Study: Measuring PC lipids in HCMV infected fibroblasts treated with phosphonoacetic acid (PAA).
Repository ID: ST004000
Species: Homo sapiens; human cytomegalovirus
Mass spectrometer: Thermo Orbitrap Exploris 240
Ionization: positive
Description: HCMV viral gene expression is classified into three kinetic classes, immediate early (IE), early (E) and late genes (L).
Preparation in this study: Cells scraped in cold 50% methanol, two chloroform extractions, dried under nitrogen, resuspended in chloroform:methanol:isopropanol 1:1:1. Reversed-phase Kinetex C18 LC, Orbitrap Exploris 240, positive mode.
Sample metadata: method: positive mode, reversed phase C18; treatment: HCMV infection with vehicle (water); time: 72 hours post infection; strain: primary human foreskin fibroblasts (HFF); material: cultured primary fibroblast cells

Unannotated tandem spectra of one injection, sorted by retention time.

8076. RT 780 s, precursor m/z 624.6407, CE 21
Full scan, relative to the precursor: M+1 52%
- ++, 10-30%: 80.9479 / 98.0665 / 209.0874 / 465.7619 / 491.5685 / 569.3207
- +++, 30-70%: 513.2546
- ++++, >70%: 88.1121 / 202.0782

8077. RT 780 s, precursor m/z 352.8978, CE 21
- ++, 10-30%: 70.9702 / 91.0216 / 182.9200 / 203.0823 / 223.2064 / 253.2144 / 287.9884
- +++, 30-70%: 158.9642
- ++++, >70%: 80.9480 / 202.0779

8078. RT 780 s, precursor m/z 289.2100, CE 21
- ++, 10-30%: 55.0155 / 72.0476 / 221.1014 / 234.1488 / 274.2065
- +++, 30-70%: 202.0778
- ++++, >70%: 88.1121

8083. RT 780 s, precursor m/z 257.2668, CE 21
- +, <10%: 57.9753 / 68.9180 / 71.0969 / 124.0175 / 126.1112 / 195.0128 / 196.0053 / 199.9299 / 202.0773
- ++++, >70%: 257.2669

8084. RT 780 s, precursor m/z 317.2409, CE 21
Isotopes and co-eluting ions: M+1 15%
- +, <10%: 52.0369 / 70.9224 / 76.0409 / 112.9954 / 203.0844
- +++, 30-70%: 202.0776
- ++++, >70%: 102.1277

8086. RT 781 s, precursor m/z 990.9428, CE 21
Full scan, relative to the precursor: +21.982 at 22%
- +, <10%: 116.1007 / 154.1188 / 154.9988 / 197.9017 / 348.2893 / 350.7185 / 376.0763 / 703.3756
- ++, 10-30%: 202.0782
- ++++, >70%: 990.9430

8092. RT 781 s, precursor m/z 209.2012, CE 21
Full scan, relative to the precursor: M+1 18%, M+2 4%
- +, <10%: 149.0233
- ++++, >70%: 209.2011

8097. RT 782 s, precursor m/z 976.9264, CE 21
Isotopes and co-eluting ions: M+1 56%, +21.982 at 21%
- +, <10%: 194.7988 / 238.9451 / 299.3216 / 865.4969
- ++++, >70%: 976.9280

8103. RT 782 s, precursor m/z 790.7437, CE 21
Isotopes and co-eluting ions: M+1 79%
- ++, 10-30%: 145.8596 / 284.0560 / 307.2857 / 348.8280 / 442.4094 / 579.6483 / 606.5536 / 625.5731 / 734.3524
- ++++, >70%: 605.5489 / 790.7445

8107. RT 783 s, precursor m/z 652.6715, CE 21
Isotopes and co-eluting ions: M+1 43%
- +, <10%: 85.8998
- ++, 10-30%: 565.5691
- +++, 30-70%: 652.6708
- ++++, >70%: 88.1121

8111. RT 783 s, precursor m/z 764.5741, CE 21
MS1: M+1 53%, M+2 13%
- +++, 30-70%: 764.5740
- ++++, >70%: 102.1277

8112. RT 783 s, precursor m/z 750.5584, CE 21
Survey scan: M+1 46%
- +, <10%: 369.3517 / 370.3547 / 371.3576
- +++, 30-70%: 750.5580
- ++++, >70%: 88.1120

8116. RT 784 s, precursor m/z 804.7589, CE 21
- +, <10%: 91.8704 / 118.8990 / 121.1279 / 142.1230 / 166.9046 / 413.2304 / 557.0134
- ++, 10-30%: 142.1591
- ++++, >70%: 413.2661 / 414.2697

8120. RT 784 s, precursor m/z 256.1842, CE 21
- +, <10%: 88.0757 / 125.1071 / 194.0092
- ++++, >70%: 256.1840

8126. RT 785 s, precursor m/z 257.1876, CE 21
- +, <10%: 153.9066 / 155.8009 / 178.8153 / 195.0120 / 196.0055 / 217.8861
- ++++, >70%: 257.1875

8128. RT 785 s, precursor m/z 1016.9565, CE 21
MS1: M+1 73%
- +, <10%: 197.8531 / 223.0636 / 228.8114 / 281.0509 / 299.0622 / 334.0248 / 352.2969 / 371.3700 / 488.4896
- ++, 10-30%: 355.0698
- ++++, >70%: 1016.9586

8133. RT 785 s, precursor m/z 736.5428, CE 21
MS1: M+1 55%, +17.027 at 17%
- +, <10%: 88.9779 / 175.2086 / 221.0954 / 308.2203 / 364.2515 / 369.3523 / 495.2664 / 515.4396 / 540.8950 / 551.3285 / 625.0731
- ++, 10-30%: 607.3879 / 663.4543
- ++++, >70%: 736.5428

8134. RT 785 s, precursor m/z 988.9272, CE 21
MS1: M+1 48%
- +, <10%: 122.1440 / 125.9083 / 191.7857 / 338.8105 / 415.7961 / 438.7709 / 446.2212 / 670.9609
- ++++, >70%: 988.9305

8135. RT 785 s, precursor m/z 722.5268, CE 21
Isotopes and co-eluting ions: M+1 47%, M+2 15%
- ++, 10-30%: 94.0295 / 127.9697 / 607.3912
- +++, 30-70%: 496.2682 / 551.3289
- ++++, >70%: 552.3320 / 608.3936 / 664.4570

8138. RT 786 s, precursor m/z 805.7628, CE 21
- +, <10%: 98.8950 / 163.1852
- ++, 10-30%: 129.9568 / 142.1592 / 187.0210 / 757.2150
- +++, 30-70%: 413.2654 / 415.2719
- ++++, >70%: 414.2684

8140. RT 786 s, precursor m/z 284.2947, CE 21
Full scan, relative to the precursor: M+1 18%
- +, <10%: 88.0757
- ++++, >70%: 284.2946

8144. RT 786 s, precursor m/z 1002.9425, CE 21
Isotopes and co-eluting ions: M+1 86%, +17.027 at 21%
- +, <10%: 159.9694 / 211.0676 / 221.1048 / 300.2199 / 323.3108 / 558.8722 / 619.4941 / 944.9959 / 980.0524
- ++++, >70%: 1002.9417

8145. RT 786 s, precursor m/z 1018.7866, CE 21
- +, <10%: 173.8159 / 227.2520 / 308.1222 / 496.8787 / 766.3380
- ++, 10-30%: 221.0846 / 223.0636 / 239.0945 / 281.0508 / 299.0616 / 300.0606 / 356.0708 / 371.1014 / 429.0883 / 503.1053 / 567.4985
- +++, 30-70%: 355.0698
- ++++, >70%: 1018.7887

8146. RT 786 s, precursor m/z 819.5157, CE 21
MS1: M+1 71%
- ++, 10-30%: 254.0214
- +++, 30-70%: 156.1749 / 170.9614 / 292.2542 / 438.9981
- ++++, >70%: 88.1122

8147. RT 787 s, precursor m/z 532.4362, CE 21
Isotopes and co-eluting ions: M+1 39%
- ++, 10-30%: 80.2252 / 81.3358 / 86.5145 / 95.1642 / 122.7499 / 261.0524
- +++, 30-70%: 58.8807 / 104.1692 / 289.4262 / 432.4114
- ++++, >70%: 142.1227

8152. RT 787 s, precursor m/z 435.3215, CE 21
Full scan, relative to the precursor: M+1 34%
- ++, 10-30%: 54.2464 / 73.6560 / 92.3405 / 137.3522 / 144.6665 / 150.3649
- +++, 30-70%: 59.3703 / 126.6112
- ++++, >70%: 435.3258

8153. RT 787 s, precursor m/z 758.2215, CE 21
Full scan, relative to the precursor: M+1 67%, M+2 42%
- +, <10%: 111.8866 / 149.0449 / 184.0733 / 212.7888 / 221.0847 / 225.0432 / 239.0952 / 276.7592 / 341.0188 / 503.1070 / 604.6321
- ++, 10-30%: 281.0504 / 299.0621 / 355.0700 / 359.0285 / 415.0366 / 429.0874
- ++++, >70%: 758.2220

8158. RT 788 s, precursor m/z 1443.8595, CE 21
- ++++, >70%: 173.9428 / 282.9496 / 1204.8453 / 1216.8125

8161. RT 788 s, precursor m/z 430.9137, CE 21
- +, <10%: 60.0808 / 98.9840 / 99.1381 / 100.0128 / 108.0067 / 209.2072 / 268.7220 / 332.7331
- ++, 10-30%: 64.9774 / 430.9152
- ++++, >70%: 158.9640

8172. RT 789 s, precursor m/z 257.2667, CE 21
- +, <10%: 114.0890 / 153.9600 / 195.0127 / 196.0053
- ++++, >70%: 257.2668

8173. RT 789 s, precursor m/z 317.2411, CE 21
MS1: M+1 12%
- +, <10%: 213.8887
- ++, 10-30%: 85.9576 / 169.0555 / 299.1631
- ++++, >70%: 102.1277

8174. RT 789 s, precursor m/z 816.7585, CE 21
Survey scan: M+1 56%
- ++, 10-30%: 168.0887 / 308.6744 / 467.3732 / 745.4664
- +++, 30-70%: 153.1385 / 169.0729 / 184.0738 / 233.8528 / 333.7574 / 570.7518 / 805.1858
- ++++, >70%: 154.1592 / 816.7607

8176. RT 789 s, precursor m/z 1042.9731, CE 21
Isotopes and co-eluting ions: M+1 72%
- +, <10%: 126.9007 / 223.1301 / 339.9673 / 356.3208 / 365.1463 / 862.6390
- ++, 10-30%: 314.3418 / 561.9357
- ++++, >70%: 1042.9745

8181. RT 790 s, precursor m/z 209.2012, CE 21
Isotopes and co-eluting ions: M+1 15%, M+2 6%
- +, <10%: 149.0233 / 167.0341
- ++++, >70%: 209.2011

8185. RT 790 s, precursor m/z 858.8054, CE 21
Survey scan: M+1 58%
- +, <10%: 126.8849 / 164.0152 / 169.8065 / 183.1963 / 261.2558 / 451.7035 / 484.2380 / 592.2229 / 673.8290 / 771.4877 / 831.3782 / 858.8117
- ++++, >70%: 102.1277

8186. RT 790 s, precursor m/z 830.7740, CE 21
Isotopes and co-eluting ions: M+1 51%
- +++, 30-70%: 178.1397 / 398.3481 / 614.1206
- ++++, >70%: 611.2626 / 830.7781

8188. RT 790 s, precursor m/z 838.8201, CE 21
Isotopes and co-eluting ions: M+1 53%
- +, <10%: 94.8724 / 182.7969
- ++, 10-30%: 99.9773 / 185.7834 / 352.2047 / 367.9608 / 430.9128 / 480.9523 / 537.5259 / 551.5041 / 579.5333 / 619.9775
- +++, 30-70%: 158.9643
- ++++, >70%: 565.5552

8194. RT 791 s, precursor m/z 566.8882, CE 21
- ++, 10-30%: 182.2044 / 194.2180 / 250.3157 / 264.2709 / 269.1858
- +++, 30-70%: 282.2790 / 282.2977 / 310.3302 / 311.3134 / 327.3369 / 430.9141 / 552.1660
- ++++, >70%: 158.9640 / 283.2825 / 299.3058 / 300.3089 / 310.3101 / 328.3399

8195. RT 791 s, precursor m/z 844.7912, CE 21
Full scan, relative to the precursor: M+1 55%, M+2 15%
- ++++, >70%: 231.8311 / 317.0628 / 332.2103 / 368.4074

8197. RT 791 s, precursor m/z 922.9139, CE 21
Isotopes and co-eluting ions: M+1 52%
- ++, 10-30%: 218.0093 / 395.6683 / 506.8546 / 537.9620
- ++++, >70%: 102.1278

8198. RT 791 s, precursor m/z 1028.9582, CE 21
- ++, 10-30%: 148.1522 / 165.2116 / 255.9552 / 553.2673 / 560.7809 / 705.4057 / 714.8691 / 899.2689
- ++++, >70%: 1028.9584

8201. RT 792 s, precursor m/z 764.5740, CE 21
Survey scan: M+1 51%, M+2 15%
- +++, 30-70%: 764.5740
- ++++, >70%: 102.1277

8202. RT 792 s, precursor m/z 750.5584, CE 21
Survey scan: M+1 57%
- +++, 30-70%: 750.5582
- ++++, >70%: 88.1120

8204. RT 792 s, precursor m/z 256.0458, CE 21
- +, <10%: 88.0757
- +++, 30-70%: 194.0093
- ++++, >70%: 256.0460

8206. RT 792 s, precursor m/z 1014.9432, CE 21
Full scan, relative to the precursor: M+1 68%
- ++, 10-30%: 181.1930 / 338.1816
- ++++, >70%: 1014.9525

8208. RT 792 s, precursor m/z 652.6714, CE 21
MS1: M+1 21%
- +, <10%: 118.0043 / 131.8421 / 165.1584 / 179.1605 / 180.7775 / 331.6549 / 412.9110
- ++, 10-30%: 565.5647
- +++, 30-70%: 652.6714
- ++++, >70%: 88.1120

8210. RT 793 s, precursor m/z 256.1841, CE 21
- +, <10%: 88.0756 / 125.1072 / 194.0093
- ++++, >70%: 256.1840

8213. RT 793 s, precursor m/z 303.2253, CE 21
- +, <10%: 52.2754 / 79.2687 / 82.2920 / 82.6035 / 87.2383 / 102.2829 / 158.2401 / 225.6185 / 225.6363 / 271.6697
- ++, 10-30%: 88.1123
- ++++, >70%: 102.1277

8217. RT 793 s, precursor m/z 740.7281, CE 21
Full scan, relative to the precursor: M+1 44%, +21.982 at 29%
- ++++, >70%: 122.0697 / 142.8248 / 149.0039 / 298.8361 / 327.1686 / 354.1462

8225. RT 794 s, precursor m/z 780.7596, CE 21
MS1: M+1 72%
- ++, 10-30%: 259.2214
- +++, 30-70%: 780.7499
- ++++, >70%: 118.1228

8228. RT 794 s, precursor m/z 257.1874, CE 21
- +, <10%: 59.0229 / 64.9732 / 88.0758 / 95.0373 / 98.8950 / 115.9953 / 194.0090 / 195.0128 / 196.0054
- ++++, >70%: 257.1876

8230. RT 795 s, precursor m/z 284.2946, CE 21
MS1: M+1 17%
- +, <10%: 284.0563
- ++++, >70%: 284.2946

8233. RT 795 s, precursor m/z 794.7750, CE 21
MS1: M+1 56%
- +, <10%: 133.0925 / 173.1489 / 214.7589 / 281.8698 / 316.2173 / 353.7476 / 377.1761 / 632.1266 / 675.8621
- ++++, >70%: 88.1121

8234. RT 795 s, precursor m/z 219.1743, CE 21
- +, <10%: 59.0357 / 84.0518 / 129.1265 / 155.1858 / 177.0900 / 182.9168
- ++++, >70%: 219.1742

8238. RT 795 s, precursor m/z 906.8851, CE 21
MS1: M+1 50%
- ++, 10-30%: 427.8624
- +++, 30-70%: 110.9792 / 147.0424 / 221.0851 / 284.3549 / 301.8111 / 331.7960 / 359.0287 / 429.0903 / 479.9058 / 609.2255 / 613.8401 / 674.2431 / 744.8318
- ++++, >70%: 355.0698 / 605.5505 / 607.5646

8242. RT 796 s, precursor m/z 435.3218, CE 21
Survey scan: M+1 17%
- ++, 10-30%: 89.9457 / 97.8771 / 147.0033 / 353.8452
- ++++, >70%: 435.3260

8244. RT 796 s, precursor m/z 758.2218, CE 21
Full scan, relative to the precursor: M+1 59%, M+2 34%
- +, <10%: 184.0737 / 193.1437 / 217.7737 / 221.0842 / 225.0425 / 239.0947 / 341.0172 / 344.9781 / 678.5599
- ++, 10-30%: 149.0447 / 281.0512 / 299.0618 / 355.0695 / 359.0277 / 415.0366 / 429.0872 / 503.1073
- ++++, >70%: 758.2211

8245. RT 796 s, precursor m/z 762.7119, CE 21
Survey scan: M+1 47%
- ++, 10-30%: 102.1277 / 108.0237 / 109.9933 / 165.9836 / 172.9829 / 184.0733 / 223.1240 / 231.9669 / 253.0834 / 321.9757 / 327.3098 / 437.3536
- ++++, >70%: 369.3516

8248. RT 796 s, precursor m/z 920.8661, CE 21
- ++, 10-30%: 105.9036 / 131.9851 / 374.6906 / 619.5655 / 649.5924 / 725.0349 / 841.7933
- +++, 30-70%: 621.5657
- ++++, >70%: 920.8581

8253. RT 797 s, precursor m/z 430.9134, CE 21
- +, <10%: 60.0809 / 64.9775 / 64.9865 / 140.8694 / 400.4835
- ++, 10-30%: 430.9152
- ++++, >70%: 158.9640

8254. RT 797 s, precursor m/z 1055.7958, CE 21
- +, <10%: 371.1031 / 538.2805 / 653.6114 / 960.2918
- ++, 10-30%: 221.0849 / 223.0634 / 239.0950 / 253.8776 / 281.0507 / 299.0611 / 356.0705 / 357.0680 / 359.0293 / 429.0883 / 430.0905
- +++, 30-70%: 355.0711
- ++++, >70%: 1055.7959

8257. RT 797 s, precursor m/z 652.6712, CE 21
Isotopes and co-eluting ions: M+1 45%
- ++, 10-30%: 145.9131 / 170.0335 / 187.1400 / 566.5646
- ++++, >70%: 88.1121

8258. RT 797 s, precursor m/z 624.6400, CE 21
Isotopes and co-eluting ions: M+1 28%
- ++, 10-30%: 80.9480 / 200.1183 / 283.3448 / 514.2579 / 566.5682 / 569.3178
- +++, 30-70%: 513.2556
- ++++, >70%: 88.1120

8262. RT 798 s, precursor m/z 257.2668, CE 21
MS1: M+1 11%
- +, <10%: 51.9721 / 61.9775 / 74.9616 / 195.0123 / 196.0050 / 231.1774
- ++++, >70%: 257.2668

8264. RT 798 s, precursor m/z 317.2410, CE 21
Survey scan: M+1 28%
- +, <10%: 73.0064 / 89.8725 / 208.2129
- ++, 10-30%: 63.0953 / 164.0180 / 202.0898 / 217.0593
- ++++, >70%: 102.1277

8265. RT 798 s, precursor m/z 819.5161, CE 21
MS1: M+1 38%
- +++, 30-70%: 89.0349 / 102.1272 / 306.8145
- ++++, >70%: 156.1746 / 192.1825 / 240.2014 / 619.4490

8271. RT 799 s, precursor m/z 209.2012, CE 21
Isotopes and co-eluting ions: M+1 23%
- +, <10%: 149.0233 / 167.0340
- ++++, >70%: 209.2010

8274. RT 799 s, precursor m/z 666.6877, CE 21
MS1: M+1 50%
- +, <10%: 84.9337 / 126.9759 / 156.0750 / 176.8165 / 327.3341 / 498.2767 / 610.4000
- ++, 10-30%: 565.5663 / 666.6885
- ++++, >70%: 102.1277

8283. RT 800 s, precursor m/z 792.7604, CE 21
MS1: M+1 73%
- +++, 30-70%: 257.0701 / 257.7972 / 298.7131 / 370.4096 / 384.1011 / 447.9633 / 453.5374 / 560.4567 / 654.0154
- ++++, >70%: 792.7606

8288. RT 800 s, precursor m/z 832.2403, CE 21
- +, <10%: 123.0293 / 158.9639 / 170.1905 / 177.8672 / 200.8650 / 267.8865 / 281.0528 / 285.0069 / 429.0887 / 630.9478 / 708.1162
- ++, 10-30%: 299.0617 / 415.0362
- +++, 30-70%: 355.0699
- ++++, >70%: 832.2396

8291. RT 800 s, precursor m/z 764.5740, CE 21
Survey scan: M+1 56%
- +++, 30-70%: 764.5741
- ++++, >70%: 102.1277

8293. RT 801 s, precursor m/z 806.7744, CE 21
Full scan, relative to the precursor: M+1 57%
- +++, 30-70%: 145.1462 / 150.0462 / 182.9966 / 352.0590 / 399.3259 / 413.2633 / 615.7347
- ++++, >70%: 414.2692 / 523.5455 / 683.8767 / 806.7794

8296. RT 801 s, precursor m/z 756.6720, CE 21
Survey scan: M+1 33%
- +, <10%: 98.0449 / 129.9498 / 131.8493 / 227.7651 / 264.2853 / 349.9226 / 387.3237 / 388.3270 / 649.4282
- ++++, >70%: 756.6705

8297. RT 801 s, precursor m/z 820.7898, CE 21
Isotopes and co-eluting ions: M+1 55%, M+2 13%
- +, <10%: 158.9645 / 162.8576 / 179.9434 / 265.2865 / 277.0354
- ++, 10-30%: 290.8728 / 324.1526 / 789.4382 / 820.7915
- ++++, >70%: 88.1121
